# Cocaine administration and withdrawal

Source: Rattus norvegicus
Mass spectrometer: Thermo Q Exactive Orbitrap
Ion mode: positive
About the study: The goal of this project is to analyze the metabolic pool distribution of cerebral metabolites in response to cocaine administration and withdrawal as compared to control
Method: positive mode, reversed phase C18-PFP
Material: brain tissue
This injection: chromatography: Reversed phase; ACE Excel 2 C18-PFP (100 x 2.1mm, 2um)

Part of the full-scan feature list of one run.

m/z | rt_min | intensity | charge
677.3 | 1.22 | 3.1e4 | -
648.9 | 1.23 | 7.7e4 | -
258.1 | 1.24 | 1.1e5 | -
657.4 | 1.24 | 5.4e4 | -
972.8 | 1.24 | 4.4e4 | -
144.2 | 1.24 | 4.1e4 | -
824.2 | 1.24 | 2.8e4 | 1
816.3 | 1.24 | 2.8e4 | 1
756.1 | 1.25 | 8.7e4 | 1
756.9 | 1.25 | 7.1e4 | -
730.1 | 1.25 | 6.9e4 | 1
738.3 | 1.25 | 6.7e4 | -
896.6 | 1.25 | 4.3e4 | -
765.6 | 1.25 | 3.9e4 | 1
406.1 | 1.25 | 3.6e4 | 1
837.1 | 1.25 | 9.1e4 | 1
811.0 | 1.25 | 6.8e4 | -
819.2 | 1.25 | 5.1e4 | -
897.1 | 1.25 | 3.4e4 | -
986.2 | 1.25 | 3.2e4 | -
304.2 | 1.25 | 3.1e4 | -
432.4 | 1.25 | 2.9e4 | 1
815.4 | 1.25 | 2.7e4 | -
904.7 | 1.26 | 6.7e4 | 1
360.2 | 1.26 | 6.4e4 | 1
977.2 | 1.26 | 5.4e4 | 1
918.4 | 1.26 | 5.1e4 | 1
972.3 | 1.26 | 4.6e4 | -
823.4 | 1.26 | 4.0e4 | -
892.2 | 1.26 | 3.5e4 | 1
974.1 | 1.26 | 3.2e4 | -
999.1 | 1.26 | 3.1e4 | -
900.3 | 1.26 | 2.6e4 | -
991.4 | 1.27 | 7.5e4 | -
990.4 | 1.27 | 5.6e4 | -
240.3 | 1.27 | 1.1e5 | -
391.0 | 1.27 | 1.0e5 | 1
478.3 | 1.27 | 7.1e4 | 1
932.3 | 1.27 | 5.8e4 | 1
368.5 | 1.27 | 3.0e4 | -
221.2 | 1.28 | 1.2e5 | -
464.7 | 1.28 | 8.0e4 | 1
448.2 | 1.28 | 7.1e4 | -
205.2 | 1.28 | 6.1e4 | -
161.4 | 1.28 | 5.6e4 | -
347.0 | 1.28 | 5.0e4 | -
239.1 | 1.28 | 5.0e4 | -
442.2 | 1.28 | 4.2e4 | 1
177.2 | 1.28 | 3.9e4 | -
254.2 | 1.28 | 3.5e4 | -
358.4 | 1.28 | 2.8e4 | -
330.0 | 1.29 | 1.2e5 | -
348.1 | 1.29 | 1.1e5 | -
369.8 | 1.29 | 6.8e4 | -
208.1 | 1.29 | 5.4e4 | -
255.0 | 1.29 | 4.8e4 | -
376.1 | 1.29 | 3.8e4 | -
83.0 | 1.29 | 3.2e4 | -
383.3 | 1.29 | 3.1e4 | -
192.2 | 1.29 | 2.6e4 | -
147.1 | 1.30 | 1.1e5 | -
352.8 | 1.30 | 7.2e4 | -
368.9 | 1.30 | 6.3e4 | -
290.1 | 1.30 | 4.2e4 | -
298.0 | 1.30 | 2.6e4 | -
148.1 | 1.30 | 6.6e4 | -
146.3 | 1.30 | 6.6e4 | -
271.8 | 1.30 | 5.2e4 | -
268.2 | 1.31 | 1.2e5 | 1
314.9 | 1.31 | 5.5e4 | 1
213.0 | 1.31 | 3.7e4 | -
382.3 | 1.31 | 2.8e4 | -
193.2 | 1.32 | 5.1e4 | -
157.2 | 1.32 | 4.4e4 | -
189.2 | 1.32 | 4.0e4 | -
385.1 | 1.32 | 3.5e4 | -
673.8 | 1.32 | 7.8e4 | -
366.1 | 1.32 | 5.9e4 | -
672.4 | 1.32 | 4.9e4 | -
487.9 | 1.32 | 4.8e4 | -
674.5 | 1.32 | 3.5e4 | -
361.9 | 1.32 | 2.8e4 | -
670.6 | 1.33 | 7.9e4 | -
428.9 | 1.33 | 6.8e4 | -
668.0 | 1.33 | 6.1e4 | -
610.4 | 1.33 | 5.1e4 | 1
261.8 | 1.33 | 5.1e4 | -
613.7 | 1.33 | 3.3e4 | -
606.4 | 1.33 | 3.2e4 | -
912.1 | 1.33 | 2.9e4 | -
273.7 | 1.33 | 2.7e4 | -
298.9 | 1.34 | 7.9e4 | 1
206.2 | 1.34 | 6.5e4 | -
278.2 | 1.35 | 5.6e4 | -
235.0 | 1.35 | 3.5e4 | -
203.1 | 1.35 | 2.8e4 | -
361.2 | 1.36 | 1.2e5 | 1
400.1 | 1.36 | 3.8e4 | -
319.2 | 1.36 | 3.4e4 | -
439.9 | 1.36 | 7.6e4 | -
